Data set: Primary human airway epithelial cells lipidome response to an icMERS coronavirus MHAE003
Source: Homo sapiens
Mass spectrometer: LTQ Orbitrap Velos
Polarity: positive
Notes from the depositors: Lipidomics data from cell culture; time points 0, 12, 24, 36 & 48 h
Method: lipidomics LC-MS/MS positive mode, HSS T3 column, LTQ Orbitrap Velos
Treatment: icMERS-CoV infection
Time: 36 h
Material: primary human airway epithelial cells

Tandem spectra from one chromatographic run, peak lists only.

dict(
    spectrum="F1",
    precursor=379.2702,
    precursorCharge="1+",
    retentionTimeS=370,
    msms=[(140.1435, 2), (266.1795, 2), (278.1802, 5), (309.2020, 6), (310.2064, 18), (334.2123, 12), (335.2153, 100), (362.2301, 4)]
)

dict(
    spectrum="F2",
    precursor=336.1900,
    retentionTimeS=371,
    msms=[(124.1121, 2), (136.0524, 9), (151.0502, 6), (207.1125, 5), (224.1389, 3), (251.1568, 4), (252.1340, 100), (261.1430, 6), (293.2047, 5), (308.1969, 4), (317.2054, 19), (318.1835, 16)]
)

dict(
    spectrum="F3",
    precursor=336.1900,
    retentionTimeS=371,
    msms=[(252.2659, 52), (253.1680, 5), (273.2866, 2), (308.3323, 19), (318.3537, 100), (319.2234, 6)]
)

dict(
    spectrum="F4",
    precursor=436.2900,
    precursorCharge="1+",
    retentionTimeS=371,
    msms=[(123.1267, 5), (125.0844, 3), (281.3202, 3), (292.3668, 14), (334.4148, 3), (339.3843, 4), (362.3199, 3), (373.3564, 41), (391.4746, 100), (392.7518, 5), (401.4069, 3), (418.4197, 35), (419.3844, 15), (420.2277, 4)]
)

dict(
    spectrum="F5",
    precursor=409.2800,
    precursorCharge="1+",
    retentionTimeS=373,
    msms=[(270.3043, 4), (293.3349, 15), (333.3848, 5), (334.3620, 3), (336.3687, 15), (349.4343, 2), (353.3927, 3), (361.4363, 3), (362.3984, 2), (364.3822, 9), (390.4456, 4), (392.4110, 100), (393.0545, 7)]
)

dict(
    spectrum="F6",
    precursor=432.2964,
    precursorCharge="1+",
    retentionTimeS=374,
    msms=[(123.1347, 13), (181.1933, 12), (183.1341, 10), (295.3372, 9), (329.2695, 10), (351.3244, 25), (355.3387, 8), (359.2903, 18), (369.2390, 88), (387.3134, 71), (397.3365, 17), (400.3970, 11), (414.3583, 73), (415.3461, 100)]
)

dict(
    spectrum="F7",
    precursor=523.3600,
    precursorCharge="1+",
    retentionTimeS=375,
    msms=[(122.9779, 22), (181.1539, 23), (350.6658, 31), (395.4168, 46), (408.3538, 23), (411.4862, 50), (429.3547, 60), (447.3252, 100), (460.5558, 25), (463.3671, 24), (465.4381, 64), (478.2451, 21), (482.9140, 75), (505.4280, 96)]
)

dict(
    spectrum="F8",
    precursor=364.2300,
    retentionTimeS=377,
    msms=[(140.1434, 19), (224.1865, 5), (280.1656, 3), (292.2020, 13), (346.2488, 100)]
)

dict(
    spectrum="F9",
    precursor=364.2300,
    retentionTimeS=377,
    msms=[(224.2624, 7), (251.2719, 3), (292.2824, 15), (319.3920, 3), (346.3508, 100), (347.2784, 5)]
)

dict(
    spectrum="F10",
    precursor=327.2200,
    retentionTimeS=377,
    msms=[(169.0818, 9), (177.2200, 10), (215.2717, 10), (235.1996, 11), (251.2290, 10), (259.2349, 8), (267.2694, 22), (269.2367, 10), (271.1981, 100), (282.3019, 21), (291.3625, 10), (295.3049, 65), (309.2761, 77), (310.2262, 7)]
)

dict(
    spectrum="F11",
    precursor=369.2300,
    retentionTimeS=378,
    msms=[(123.1061, 9), (215.1995, 24), (235.1536, 9), (253.1713, 11), (281.3216, 12), (295.3571, 28), (309.3510, 31), (311.3527, 28), (324.3933, 8), (337.2922, 32), (339.3158, 9), (350.4276, 12), (351.3729, 100), (352.3372, 42)]
)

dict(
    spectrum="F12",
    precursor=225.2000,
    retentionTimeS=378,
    msms=[(109.1331, 8), (112.1256, 5), (113.1281, 18), (139.1783, 10), (141.1781, 6), (151.1270, 16), (161.1437, 8), (167.1871, 16), (168.1254, 8), (169.0694, 18), (179.2275, 36), (182.1697, 6), (189.2403, 100), (193.2098, 11)]
)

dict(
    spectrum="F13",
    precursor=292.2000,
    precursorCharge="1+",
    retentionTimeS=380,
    msms=[(123.0555, 11), (149.1821, 10), (169.9643, 9), (207.2547, 7), (209.0985, 100), (210.0390, 12), (219.2428, 8), (230.1589, 6), (231.2070, 16), (234.2917, 32), (248.2656, 6), (257.1277, 12), (275.2769, 53), (275.9460, 8)]
)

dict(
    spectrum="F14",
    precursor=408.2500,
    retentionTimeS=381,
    msms=[(143.1461, 2), (292.2805, 100), (292.8809, 10), (332.3649, 26), (345.3078, 2), (360.3533, 12), (361.3795, 7), (362.3566, 5), (363.3241, 5), (389.3827, 3), (390.3796, 8), (391.3234, 3)]
)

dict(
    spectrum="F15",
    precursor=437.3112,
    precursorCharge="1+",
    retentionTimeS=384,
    msms=[(292.2019, 47), (293.2049, 100), (392.2530, 3), (393.2571, 26)]
)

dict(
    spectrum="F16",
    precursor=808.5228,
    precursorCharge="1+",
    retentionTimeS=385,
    msms=[(103.0390, 2), (109.1012, 4), (117.0911, 2), (133.0859, 9), (183.1380, 2), (199.1327, 100), (213.1483, 21), (225.1481, 10), (243.1587, 3)]
)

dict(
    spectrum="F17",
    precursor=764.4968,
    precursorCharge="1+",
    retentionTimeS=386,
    msms=[(199.2174, 19), (225.2616, 2), (243.2513, 3), (331.2866, 10), (375.2935, 5), (419.4138, 3), (489.4912, 3), (507.4690, 4), (577.5398, 8), (579.7260, 3), (595.4834, 7), (665.6340, 10), (683.0432, 11), (683.6631, 100)]
)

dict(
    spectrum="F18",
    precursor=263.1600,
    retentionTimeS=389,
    msms=[(123.1614, 8), (125.1694, 19), (149.1365, 27), (170.0783, 79), (170.7957, 11), (187.2418, 7), (205.2525, 23), (217.2283, 14), (221.2762, 5), (227.2353, 7), (231.1915, 5), (235.2552, 11), (245.2806, 100), (246.2328, 15)]
)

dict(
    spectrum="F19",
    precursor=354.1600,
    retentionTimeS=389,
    msms=[(103.1033, 8), (137.1264, 6), (164.1436, 11), (222.2314, 14), (256.2277, 8), (258.2747, 6), (280.2814, 6), (291.1115, 11), (296.3203, 11), (309.3183, 12), (318.3680, 5), (335.3958, 12), (336.3257, 100), (337.2552, 18)]
)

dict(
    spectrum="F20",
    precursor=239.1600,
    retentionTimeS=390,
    msms=[(113.1534, 39), (123.1037, 45), (126.1193, 38), (127.0294, 14), (137.1821, 25), (139.1186, 37), (163.2138, 100), (165.1837, 29), (181.2011, 85), (182.2246, 30), (183.2264, 25), (193.2296, 27), (203.2500, 71), (220.2502, 60)]
)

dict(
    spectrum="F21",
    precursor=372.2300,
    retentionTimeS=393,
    msms=[(256.2442, 4), (269.2462, 8), (270.2979, 4), (288.2980, 100), (309.3510, 24), (316.3192, 3), (326.3710, 5), (327.3055, 53), (328.1693, 2), (354.3041, 56), (355.2935, 56), (356.2580, 3)]
)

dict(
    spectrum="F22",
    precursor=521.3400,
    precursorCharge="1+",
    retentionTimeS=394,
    msms=[(123.0668, 17), (181.1752, 31), (215.1764, 64), (339.4186, 22), (409.4072, 31), (427.4352, 23), (444.7776, 19), (445.5089, 100), (458.3181, 25), (461.4209, 14), (463.3488, 94), (476.5316, 15), (489.4546, 32), (503.4762, 74)]
)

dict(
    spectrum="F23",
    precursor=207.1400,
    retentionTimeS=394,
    msms=[(113.1013, 2), (119.1360, 3), (121.1556, 8), (123.1219, 4), (125.1277, 4), (133.1677, 4), (137.1687, 2), (147.1169, 7), (149.1110, 59), (165.2039, 12), (179.1658, 7), (189.1822, 100)]
)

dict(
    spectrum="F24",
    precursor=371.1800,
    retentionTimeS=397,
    msms=[(195.0360, 2), (255.1198, 5), (255.1563, 3), (283.1879, 3), (287.0979, 3), (326.1627, 100), (354.1585, 17)]
)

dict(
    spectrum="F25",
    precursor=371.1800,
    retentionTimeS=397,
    msms=[(283.2820, 3), (311.3679, 3), (326.2940, 100), (327.0252, 12), (353.4002, 14), (354.3532, 93), (355.2810, 4)]
)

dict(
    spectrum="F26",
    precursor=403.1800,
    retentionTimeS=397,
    msms=[(169.1823, 6), (265.2379, 12), (266.3000, 19), (283.3062, 12), (340.4121, 10), (343.3123, 9), (345.3731, 7), (347.3591, 7), (357.3190, 34), (358.3590, 27), (371.3905, 10), (384.4201, 30), (385.3646, 100), (386.3017, 24)]
)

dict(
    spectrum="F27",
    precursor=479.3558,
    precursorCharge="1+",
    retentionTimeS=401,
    msms=[(277.2991, 10), (364.3231, 8), (366.4041, 6), (392.3565, 100), (403.4041, 7), (416.3762, 17), (419.3972, 8), (421.4210, 19), (433.4026, 6), (434.4214, 20), (444.4053, 5), (447.4296, 8), (461.4611, 23), (462.4093, 14)]
)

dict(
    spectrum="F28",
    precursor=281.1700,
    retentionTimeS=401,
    msms=[(123.1203, 5), (149.1806, 2), (195.1860, 2), (207.2462, 3), (223.2374, 9), (225.1804, 2), (235.2265, 23), (239.2019, 5), (245.2578, 13), (249.2111, 2), (253.3145, 2), (263.2342, 100), (264.1615, 5)]
)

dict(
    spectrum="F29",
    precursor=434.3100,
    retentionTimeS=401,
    msms=[(121.1526, 2), (123.0334, 4), (333.3999, 100), (337.3657, 2), (353.4055, 5), (360.4337, 4), (376.3323, 5), (389.4393, 62), (390.3413, 3), (399.4605, 3), (402.4835, 6), (406.6622, 3), (416.3958, 20), (417.4240, 9)]
)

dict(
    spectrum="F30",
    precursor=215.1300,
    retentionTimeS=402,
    msms=[(97.1229, 33), (123.1086, 26), (123.8357, 8), (140.1696, 23), (147.1201, 9), (157.0880, 20), (158.8018, 49), (169.1775, 7), (171.2215, 12), (173.2066, 33), (179.2130, 11), (185.1852, 7), (187.2183, 29), (197.2203, 100)]
)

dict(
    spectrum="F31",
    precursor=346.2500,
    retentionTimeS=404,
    msms=[(141.1715, 6), (143.0987, 4), (157.1816, 7), (185.2047, 5), (216.0638, 7), (262.2343, 6), (263.3159, 13), (269.1825, 8), (280.8431, 6), (283.3258, 36), (286.2408, 7), (290.2757, 6), (301.3521, 30), (329.3344, 100)]
)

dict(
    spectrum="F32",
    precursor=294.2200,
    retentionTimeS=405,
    msms=[(121.1029, 17), (123.0805, 26), (124.0837, 17), (137.0829, 16), (137.0955, 17), (149.0592, 21), (150.0629, 15), (162.1278, 27), (166.1303, 18), (178.8168, 16), (193.0973, 22), (209.1276, 46), (210.1322, 100), (276.1967, 56)]
)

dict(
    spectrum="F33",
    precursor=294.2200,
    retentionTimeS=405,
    msms=[(162.1745, 15), (165.9533, 12), (180.1568, 21), (194.0825, 32), (211.2132, 16), (218.7693, 18), (219.8058, 16), (222.1610, 19), (234.0746, 24), (249.2692, 55), (250.3082, 12), (259.2149, 19), (275.3460, 17), (277.3160, 100)]
)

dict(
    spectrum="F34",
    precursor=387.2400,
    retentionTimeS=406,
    msms=[(105.0910, 50), (126.9949, 12), (239.1844, 12), (263.2039, 11), (265.1054, 15), (271.2026, 24), (281.1800, 37), (313.3575, 16), (324.3590, 16), (341.1075, 17), (342.3145, 38), (355.2974, 14), (369.3517, 100), (370.2589, 70)]
)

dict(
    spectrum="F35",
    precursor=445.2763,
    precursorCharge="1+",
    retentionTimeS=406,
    msms=[(239.1855, 20), (255.2566, 23), (295.3543, 65), (296.2883, 31), (329.3243, 41), (357.2757, 22), (377.4069, 44), (382.3282, 32), (385.2046, 26), (387.4433, 17), (400.3817, 24), (413.3276, 41), (427.3596, 67), (429.2362, 100)]
)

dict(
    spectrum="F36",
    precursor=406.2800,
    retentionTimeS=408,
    msms=[(140.1430, 8), (206.1175, 10), (220.1074, 5), (304.1655, 49), (304.2000, 9), (322.1761, 31), (358.2484, 5), (360.1236, 33), (360.2276, 49), (361.1271, 68), (361.2312, 53), (370.2482, 9), (378.3336, 100), (388.2573, 17)]
)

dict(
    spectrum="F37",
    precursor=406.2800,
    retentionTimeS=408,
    msms=[(123.1461, 4), (292.3259, 5), (304.2964, 70), (322.3547, 4), (343.4217, 11), (348.4063, 4), (360.3263, 78), (361.3333, 100), (362.2893, 5), (370.4049, 17), (379.3552, 5), (387.4363, 6), (388.3828, 53), (389.3158, 19)]
)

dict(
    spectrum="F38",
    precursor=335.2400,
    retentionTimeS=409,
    msms=[(181.1435, 30), (195.2318, 18), (202.2085, 32), (202.9854, 16), (219.2336, 26), (233.2205, 36), (261.3170, 33), (276.2929, 15), (279.3440, 17), (291.3133, 44), (293.3615, 40), (299.3743, 100), (303.3340, 30), (318.2984, 73)]
)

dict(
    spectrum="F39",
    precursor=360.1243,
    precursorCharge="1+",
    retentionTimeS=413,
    msms=[(193.0964, 1), (259.1438, 2), (276.0661, 11), (276.1703, 5), (277.0502, 10), (277.1544, 6), (286.0508, 2), (286.1546, 4), (318.2169, 2), (324.1490, 1), (342.1137, 1), (342.2176, 11), (360.1238, 100)]
)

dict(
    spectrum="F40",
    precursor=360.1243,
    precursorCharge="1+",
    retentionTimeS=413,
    msms=[(276.2092, 9), (277.1514, 26), (279.2182, 3), (286.3129, 7), (296.1411, 2), (297.3000, 10), (315.2983, 9), (316.2885, 8), (318.3557, 3), (324.2538, 2), (325.3270, 3), (341.4069, 6), (342.3238, 100), (343.2132, 18)]
)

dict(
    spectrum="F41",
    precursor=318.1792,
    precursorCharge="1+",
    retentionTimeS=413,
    msms=[(99.1197, 4), (111.0442, 6), (113.0977, 26), (127.1360, 8), (149.1880, 7), (153.1112, 8), (169.1966, 9), (171.1374, 100), (197.2005, 4), (235.1922, 6), (244.2413, 4), (262.2913, 5), (300.3006, 52), (301.2827, 46)]
)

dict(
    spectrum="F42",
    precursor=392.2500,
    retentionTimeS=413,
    msms=[(97.0649, 6), (99.0441, 6), (111.0806, 2), (113.0599, 7), (116.1069, 20), (123.0802, 4), (140.1432, 5), (149.0234, 3), (292.2017, 100), (307.2127, 3), (308.1932, 3), (318.1816, 3), (329.2210, 3), (374.2429, 8)]
)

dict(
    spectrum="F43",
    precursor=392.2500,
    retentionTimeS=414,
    msms=[(99.1194, 16), (101.0677, 7), (113.1224, 12), (157.0616, 17), (171.1306, 9), (295.3468, 26), (308.3375, 7), (318.3018, 13), (329.3251, 38), (332.3678, 7), (346.6815, 10), (347.4005, 25), (374.4110, 100), (375.4522, 14)]
)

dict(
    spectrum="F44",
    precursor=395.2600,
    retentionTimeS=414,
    msms=[(140.1434, 8), (266.1497, 35), (292.1965, 3), (308.1967, 90), (309.1998, 12), (311.1790, 5), (319.1837, 8), (324.2212, 4), (332.1967, 27), (332.2401, 5), (349.2313, 5), (350.2071, 100), (377.1841, 4), (377.2227, 4)]
)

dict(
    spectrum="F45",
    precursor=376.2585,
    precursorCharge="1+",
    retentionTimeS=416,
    msms=[(99.0775, 12), (209.2046, 81), (277.3040, 58), (295.2720, 25), (313.3517, 49), (316.3628, 8), (331.3526, 16), (340.3769, 9), (341.3575, 18), (344.2925, 9), (346.3521, 12), (358.3870, 100), (359.3285, 45), (361.3439, 14)]
)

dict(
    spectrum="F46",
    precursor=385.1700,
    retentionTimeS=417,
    msms=[(113.1023, 2), (119.0813, 9), (137.1048, 3), (231.1781, 8), (249.1506, 100), (249.8421, 7), (265.1645, 20), (311.2761, 3), (325.2097, 5), (339.3539, 3), (353.3005, 4), (366.3680, 4), (367.2762, 68), (368.2405, 13)]
)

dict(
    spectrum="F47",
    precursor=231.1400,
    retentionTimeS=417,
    msms=[(109.0885, 38), (135.0750, 41), (149.0693, 25), (161.1593, 17), (173.1131, 28), (175.1263, 100), (187.1789, 40), (188.1997, 4), (189.1724, 55), (201.0695, 8), (203.1746, 82), (203.8235, 8), (213.2204, 45), (214.1286, 7)]
)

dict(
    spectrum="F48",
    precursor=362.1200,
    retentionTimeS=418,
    msms=[(247.1665, 2), (260.1533, 1), (278.0642, 7), (278.1618, 1), (279.0476, 7), (279.1698, 1), (288.0489, 1), (291.1938, 2), (292.2017, 3), (320.1979, 2), (343.2212, 1), (344.1094, 1), (344.2311, 2), (362.1216, 100)]
)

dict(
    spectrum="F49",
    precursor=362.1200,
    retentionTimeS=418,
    msms=[(99.0674, 6), (123.1161, 14), (141.1572, 6), (157.1999, 6), (169.2126, 14), (260.3108, 32), (278.3360, 9), (279.1576, 21), (299.3299, 12), (317.3109, 9), (320.3843, 6), (343.4139, 23), (344.3689, 100), (345.3390, 19)]
)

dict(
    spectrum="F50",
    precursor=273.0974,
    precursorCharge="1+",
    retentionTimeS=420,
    msms=[(149.1382, 3), (167.1293, 2), (203.1805, 16), (213.1165, 100), (213.8968, 18), (215.2671, 7), (217.1300, 3), (227.1665, 4), (231.2565, 6), (237.2374, 4)]
)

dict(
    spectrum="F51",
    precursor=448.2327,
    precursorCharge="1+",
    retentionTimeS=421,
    msms=[(267.2573, 2), (283.2329, 100), (284.1411, 4), (385.2674, 13), (401.6779, 4), (403.3034, 69), (404.1674, 3), (430.4155, 7), (431.4348, 3)]
)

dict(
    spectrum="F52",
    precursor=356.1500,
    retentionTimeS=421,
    msms=[(189.0236, 1), (270.1006, 1), (271.1040, 3), (272.0978, 11), (273.0809, 2), (281.0877, 1), (282.0814, 4), (318.1816, 1), (337.1506, 1), (338.1443, 4), (356.1551, 100)]
)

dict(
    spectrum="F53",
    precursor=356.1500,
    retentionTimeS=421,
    msms=[(169.1809, 8), (211.2232, 7), (253.2287, 7), (254.1597, 12), (255.2339, 8), (272.0724, 10), (273.1587, 10), (275.2656, 8), (293.2874, 100), (296.3652, 8), (311.2748, 57), (337.2833, 22), (338.2926, 70), (339.2811, 18)]
)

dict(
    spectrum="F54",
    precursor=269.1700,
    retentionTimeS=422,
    msms=[(99.1161, 8), (140.1700, 7), (153.1842, 3), (155.1410, 6), (169.1633, 5), (195.2108, 12), (209.2105, 4), (211.2132, 6), (213.1464, 7), (223.2549, 11), (227.2898, 4), (233.2499, 13), (251.2672, 100), (252.2375, 6)]
)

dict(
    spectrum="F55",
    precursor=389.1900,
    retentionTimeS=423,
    msms=[(105.0937, 100), (106.1303, 59), (107.1181, 15), (127.0796, 14), (264.2006, 13), (265.2256, 21), (267.2691, 13), (281.2723, 15), (282.3141, 40), (283.2218, 47), (333.3276, 71), (344.3851, 18), (370.4424, 17), (371.4163, 59)]
)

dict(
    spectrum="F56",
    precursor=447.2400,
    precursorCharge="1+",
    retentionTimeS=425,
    msms=[(289.3053, 4), (327.3736, 4), (360.4030, 5), (384.4358, 5), (387.3346, 5), (388.4414, 8), (401.3979, 4), (402.3802, 100), (415.3613, 3), (419.4689, 2), (428.4277, 3), (429.3774, 19), (430.3669, 8), (431.3219, 8)]
)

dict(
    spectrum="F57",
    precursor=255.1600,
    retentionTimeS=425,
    msms=[(113.1438, 5), (121.0489, 3), (123.1380, 13), (137.1102, 10), (153.1724, 8), (154.1951, 3), (167.1998, 5), (169.1416, 2), (182.2303, 2), (195.2481, 100), (196.2170, 4), (209.2128, 16), (213.2644, 4), (238.2799, 16)]
)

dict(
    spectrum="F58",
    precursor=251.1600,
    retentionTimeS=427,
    msms=[(109.1458, 5), (123.1372, 51), (129.1376, 3), (135.1404, 3), (163.2077, 3), (177.1416, 4), (197.2513, 3), (205.2379, 9), (209.1932, 9), (215.2448, 21), (217.1924, 3), (233.2871, 100), (234.1921, 5)]
)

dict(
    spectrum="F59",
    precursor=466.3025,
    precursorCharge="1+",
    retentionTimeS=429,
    msms=[(354.4173, 6), (369.3967, 6), (390.4164, 8), (392.4464, 5), (403.4426, 16), (406.4241, 7), (407.4457, 10), (408.3806, 100), (420.3901, 21), (421.3881, 48), (434.4081, 5), (447.6992, 12), (448.4407, 61), (449.3982, 18)]
)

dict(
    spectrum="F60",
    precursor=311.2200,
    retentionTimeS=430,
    msms=[(123.1165, 7), (179.1811, 4), (183.1801, 19), (195.2199, 5), (223.2489, 4), (237.2444, 7), (251.2986, 20), (253.2945, 10), (255.2499, 8), (265.2534, 11), (275.3217, 16), (279.2127, 5), (293.2756, 100), (294.3663, 13)]
)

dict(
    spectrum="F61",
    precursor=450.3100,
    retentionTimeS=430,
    msms=[(123.1551, 9), (156.1955, 16), (174.2089, 45), (277.3015, 9), (339.1996, 5), (369.3156, 100), (387.3731, 32), (390.4228, 7), (391.4191, 5), (392.4545, 11), (404.4828, 6), (405.4284, 25), (432.4373, 81), (433.4008, 44)]
)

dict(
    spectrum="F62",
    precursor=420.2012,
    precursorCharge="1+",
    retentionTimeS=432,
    msms=[(101.0600, 23), (140.1437, 11), (143.1179, 17), (144.1377, 17), (292.2021, 85), (318.1816, 27), (336.1898, 14), (346.2474, 22), (374.2433, 100), (375.2469, 96), (388.2590, 56), (389.2621, 34), (402.2425, 15), (403.2455, 10)]
)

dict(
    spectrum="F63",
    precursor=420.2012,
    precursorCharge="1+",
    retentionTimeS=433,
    msms=[(123.0477, 7), (144.1462, 8), (283.3003, 9), (292.3431, 61), (293.1474, 8), (318.3693, 14), (356.7278, 7), (360.4456, 11), (362.4482, 8), (369.4211, 8), (374.4443, 65), (375.4225, 91), (402.4681, 82), (403.4406, 100)]
)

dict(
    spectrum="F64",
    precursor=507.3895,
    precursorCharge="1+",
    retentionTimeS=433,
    msms=[(376.3944, 25), (377.0260, 2), (408.4079, 4), (443.1736, 4), (444.4269, 100), (445.1116, 4), (462.4344, 41), (489.4921, 3)]
)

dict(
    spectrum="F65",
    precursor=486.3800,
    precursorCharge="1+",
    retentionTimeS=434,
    msms=[(100.1295, 4), (138.1160, 25), (210.2576, 100), (369.2858, 4), (387.2620, 48), (405.2814, 3), (423.4020, 7), (425.4207, 3), (426.4038, 4), (428.3723, 35), (441.3730, 5), (467.7957, 3), (468.4332, 15), (469.3994, 4)]
)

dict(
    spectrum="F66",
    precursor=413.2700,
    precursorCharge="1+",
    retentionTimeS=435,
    msms=[(202.2011, 7), (255.2410, 8), (312.7427, 16), (326.3016, 38), (349.3690, 8), (350.3574, 6), (353.4182, 12), (355.4030, 10), (367.3984, 13), (368.3535, 100), (381.3852, 8), (394.3945, 28), (395.4020, 61), (396.3215, 23)]
)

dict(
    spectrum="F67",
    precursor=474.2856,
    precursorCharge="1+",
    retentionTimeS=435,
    msms=[(267.3180, 7), (281.2694, 6), (334.4082, 6), (335.3682, 10), (341.3719, 11), (361.3978, 12), (362.3920, 29), (387.3127, 100), (411.3991, 10), (413.4376, 28), (414.4863, 11), (429.4532, 12), (456.4603, 15), (457.3695, 10)]
)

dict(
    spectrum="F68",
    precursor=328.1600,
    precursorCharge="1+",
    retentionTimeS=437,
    msms=[(154.1684, 6), (228.9600, 4), (244.1985, 8), (245.1625, 100), (252.0935, 4), (254.2169, 9), (256.2440, 6), (265.3115, 16), (272.2233, 8), (283.2629, 34), (293.3441, 20), (310.2784, 49), (311.3323, 69), (313.2789, 8)]
)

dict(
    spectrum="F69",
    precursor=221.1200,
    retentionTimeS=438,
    msms=[(121.0648, 25), (135.0804, 11), (149.0597, 19), (149.0960, 17), (151.0753, 11), (163.1116, 8), (165.0545, 13), (165.0910, 10), (175.1117, 16), (177.0909, 8), (179.0702, 10), (193.0857, 100), (203.1065, 51), (221.1170, 84)]
)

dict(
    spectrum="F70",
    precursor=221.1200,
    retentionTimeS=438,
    msms=[(99.0630, 8), (133.0984, 3), (135.0737, 3), (147.0891, 4), (149.0941, 17), (151.0968, 6), (161.1628, 5), (163.1472, 11), (165.1311, 13), (175.1674, 9), (179.1445, 12), (193.1380, 26), (203.1587, 100), (204.0223, 4)]
)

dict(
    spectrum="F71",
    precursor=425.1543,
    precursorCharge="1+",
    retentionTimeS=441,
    msms=[(277.2893, 50), (278.3293, 100), (279.3281, 27), (289.2136, 28), (308.3352, 23), (309.3358, 43), (326.3251, 45), (351.2697, 21), (365.3491, 36), (379.3962, 46), (380.4337, 43), (406.4597, 32), (407.3870, 91), (408.3851, 32)]
)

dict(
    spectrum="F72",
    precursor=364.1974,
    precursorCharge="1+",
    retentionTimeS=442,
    msms=[(273.1812, 6), (319.1996, 100), (319.8841, 8), (345.4057, 4), (346.3982, 10), (347.3822, 2)]
)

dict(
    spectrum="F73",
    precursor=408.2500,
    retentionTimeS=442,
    msms=[(308.3031, 100), (308.9440, 8), (334.3792, 4), (362.3401, 19), (363.3481, 26), (364.3551, 2), (389.4745, 2), (390.4265, 32), (391.4637, 29)]
)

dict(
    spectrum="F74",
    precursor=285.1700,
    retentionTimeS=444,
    msms=[(127.1219, 5), (138.1586, 7), (140.1519, 4), (141.1839, 6), (167.1831, 15), (199.2208, 4), (225.2715, 18), (227.2827, 8), (229.2462, 8), (240.2991, 4), (249.3059, 9), (257.3135, 4), (267.2880, 100), (268.3120, 32)]
)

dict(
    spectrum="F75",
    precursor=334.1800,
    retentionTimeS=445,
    msms=[(166.0609, 4), (222.1233, 6), (250.1185, 100), (306.1814, 7), (316.2263, 2)]
)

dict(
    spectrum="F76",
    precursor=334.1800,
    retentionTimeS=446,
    msms=[(250.2016, 100), (251.1251, 13), (289.3583, 3), (306.2654, 18), (316.2925, 14), (317.3303, 4)]
)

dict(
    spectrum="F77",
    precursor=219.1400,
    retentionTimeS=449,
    msms=[(109.1481, 14), (110.9344, 10), (113.1168, 31), (121.0819, 11), (123.1478, 23), (144.9408, 14), (149.1537, 67), (149.8806, 13), (163.2038, 45), (163.9833, 12), (173.2014, 40), (175.2207, 60), (191.1837, 100), (192.0605, 25)]
)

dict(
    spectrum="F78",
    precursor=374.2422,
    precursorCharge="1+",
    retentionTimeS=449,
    msms=[(123.0969, 6), (290.3247, 10), (291.3094, 11), (292.3226, 40), (311.3328, 29), (314.3875, 10), (318.3162, 100), (328.3547, 21), (329.3412, 92), (330.3084, 7), (332.3597, 16), (355.4140, 10), (356.4196, 56), (357.3378, 16)]
)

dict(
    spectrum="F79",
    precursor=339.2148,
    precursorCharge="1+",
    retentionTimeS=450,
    msms=[(221.2397, 4), (263.2792, 100), (264.2009, 7), (265.3074, 2), (279.3061, 6), (283.2704, 12), (293.3481, 8), (303.3557, 6), (307.3697, 7), (309.3592, 11), (321.3435, 36), (322.3459, 4)]
)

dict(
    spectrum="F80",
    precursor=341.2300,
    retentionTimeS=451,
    msms=[(123.1027, 3), (169.1704, 6), (239.2148, 10), (240.2906, 11), (241.2597, 3), (257.2245, 7), (267.3196, 3), (277.3398, 11), (285.2836, 3), (305.3727, 22), (309.3178, 100), (309.9518, 10), (323.3694, 65), (324.3102, 5)]
)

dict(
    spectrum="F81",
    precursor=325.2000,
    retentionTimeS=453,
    msms=[(109.1253, 13), (125.1610, 7), (135.1682, 7), (137.1419, 31), (141.1444, 7), (165.1891, 8), (179.2305, 20), (195.2380, 8), (243.1916, 50), (265.2646, 6), (282.2920, 21), (283.2783, 47), (307.3817, 100), (309.3336, 18)]
)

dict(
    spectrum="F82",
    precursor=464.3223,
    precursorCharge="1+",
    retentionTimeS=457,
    msms=[(334.6507, 21), (362.4099, 12), (387.3204, 14), (388.4438, 100), (389.3360, 15), (390.4178, 41), (391.4828, 12), (401.4174, 38), (419.2785, 80), (432.4329, 21), (445.4411, 18), (446.4891, 69), (447.3505, 51), (455.7147, 22)]
)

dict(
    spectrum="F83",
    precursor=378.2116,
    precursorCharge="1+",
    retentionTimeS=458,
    msms=[(319.3046, 3), (321.3233, 4), (343.3905, 3), (347.3261, 4), (361.3589, 39), (362.3841, 100)]
)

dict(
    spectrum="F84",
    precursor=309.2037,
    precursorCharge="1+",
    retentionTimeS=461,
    msms=[(195.2289, 7), (207.1507, 11), (208.1556, 16), (209.1861, 7), (221.1955, 7), (227.2756, 5), (233.2387, 35), (237.2672, 8), (249.2889, 21), (267.3134, 8), (277.3431, 46), (291.3287, 100), (292.2774, 10), (300.3424, 5)]
)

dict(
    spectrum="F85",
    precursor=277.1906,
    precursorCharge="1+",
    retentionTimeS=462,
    msms=[(123.0805, 1), (137.0961, 1), (149.0234, 5), (149.0598, 6), (189.0912, 1), (203.1179, 2), (217.1224, 1), (219.1755, 1), (231.1386, 1), (233.1512, 1), (245.1510, 13), (259.1328, 2), (259.2058, 1), (277.1935, 100)]
)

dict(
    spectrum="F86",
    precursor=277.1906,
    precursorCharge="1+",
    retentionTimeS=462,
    msms=[(149.1226, 35), (155.1099, 9), (181.2004, 5), (189.1823, 8), (203.1182, 22), (205.1383, 9), (215.2660, 3), (217.2425, 14), (219.2495, 8), (221.1878, 13), (231.2051, 15), (245.2592, 53), (249.2314, 11), (259.2756, 100)]
)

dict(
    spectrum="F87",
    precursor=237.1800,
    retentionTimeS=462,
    msms=[(109.1324, 5), (149.0871, 4), (151.1707, 2), (161.2068, 2), (175.2089, 3), (177.2100, 15), (179.1675, 7), (181.2045, 2), (191.2399, 7), (195.1322, 11), (219.2403, 100), (220.0801, 5)]
)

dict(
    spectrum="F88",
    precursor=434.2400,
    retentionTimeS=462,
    msms=[(105.0698, 100), (106.0732, 52), (106.9116, 3), (107.0764, 7), (111.0433, 4), (121.0647, 34), (122.0678, 19), (129.0545, 5), (133.8473, 3), (147.0648, 5), (149.1744, 3), (169.0302, 3), (373.8682, 3), (417.3350, 3)]
)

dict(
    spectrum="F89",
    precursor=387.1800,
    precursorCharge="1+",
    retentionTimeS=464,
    msms=[(97.1034, 5), (105.1210, 100), (109.1459, 2), (119.1140, 8), (127.1173, 18), (137.1702, 3), (145.1109, 5), (233.1776, 6), (245.2371, 4), (263.2583, 22), (265.2717, 12), (281.2312, 52), (281.9792, 3), (369.4038, 5)]
)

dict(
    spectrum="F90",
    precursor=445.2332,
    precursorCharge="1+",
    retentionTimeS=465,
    msms=[(185.8834, 29), (281.2769, 19), (287.3399, 83), (300.9303, 100), (305.8850, 27), (311.8114, 44), (327.2891, 21), (365.4485, 24), (368.2852, 19), (371.3401, 53), (409.9703, 37), (417.3698, 20), (427.4889, 100), (428.3911, 31)]
)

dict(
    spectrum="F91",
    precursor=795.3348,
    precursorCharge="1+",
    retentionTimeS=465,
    msms=[(403.3526, 6), (409.3268, 100), (547.4462, 7), (551.5830, 6), (675.4136, 17), (691.5190, 5), (707.7565, 6), (721.6339, 5), (734.7001, 6), (735.7292, 10), (737.5219, 5), (763.6697, 14), (777.4989, 15), (778.5712, 6)]
)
